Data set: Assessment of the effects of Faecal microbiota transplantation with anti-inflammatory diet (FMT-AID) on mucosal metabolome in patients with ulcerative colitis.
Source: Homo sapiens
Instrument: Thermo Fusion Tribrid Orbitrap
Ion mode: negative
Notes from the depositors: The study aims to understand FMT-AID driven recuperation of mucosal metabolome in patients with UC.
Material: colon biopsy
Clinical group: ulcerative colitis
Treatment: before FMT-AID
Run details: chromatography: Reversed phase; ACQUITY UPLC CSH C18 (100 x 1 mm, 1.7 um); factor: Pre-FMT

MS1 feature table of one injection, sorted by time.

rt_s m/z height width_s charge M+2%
707 213.9639 1.3e4 21 - -
707 196.9219 1.2e4 41 - -
707 174.9307 1.1e4 96 - -
707 257.9191 1.1e4 59 - -
707 379.1222 1.1e4 37 - -
707 387.1848 9.5e3 14 - -
709 322.8869 6.7e4 34 - -
709 207.0122 6.1e4 39 - -
709 324.8825 2.9e4 27 - -
709 100.9259 2.2e4 148 - -
709 552.3673 2.2e4 16 - -
709 384.1488 2.1e4 37 - -
709 502.8596 1.8e4 29 - -
709 392.8699 1.8e4 27 - -
709 246.9366 1.7e4 53 - -
709 393.2406 1.5e4 11 - -
709 174.9605 1.4e4 45 - -
709 156.9964 1.3e4 36 - -
709 112.9715 1.2e4 78 - -
709 174.9814 1.1e4 80 - -
709 355.6692 1.0e4 16 - -
711 254.6231 8.1e4 20 2 -
711 132.9424 8.1e4 150 - -
711 260.9164 5.9e4 46 - -
711 302.6336 5.1e4 21 2 -
711 390.8744 3.6e4 32 - -
711 160.9767 2.5e4 46 - -
711 262.9119 2.3e4 53 - -
711 434.8720 2.1e4 27 - -
711 450.2992 2.1e4 11 - -
711 148.9389 2.0e4 53 - -
711 455.1425 1.8e4 27 - -
711 174.9515 1.8e4 45 - -
711 100.9223 1.8e4 100 - -
711 554.3251 1.7e4 43 - -
711 570.8471 1.7e4 43 - -
711 411.1483 9.6e3 16 - -
713 328.9038 4.4e4 41 - -
713 148.9187 4.2e4 55 - -
713 311.9345 1.5e4 57 - -
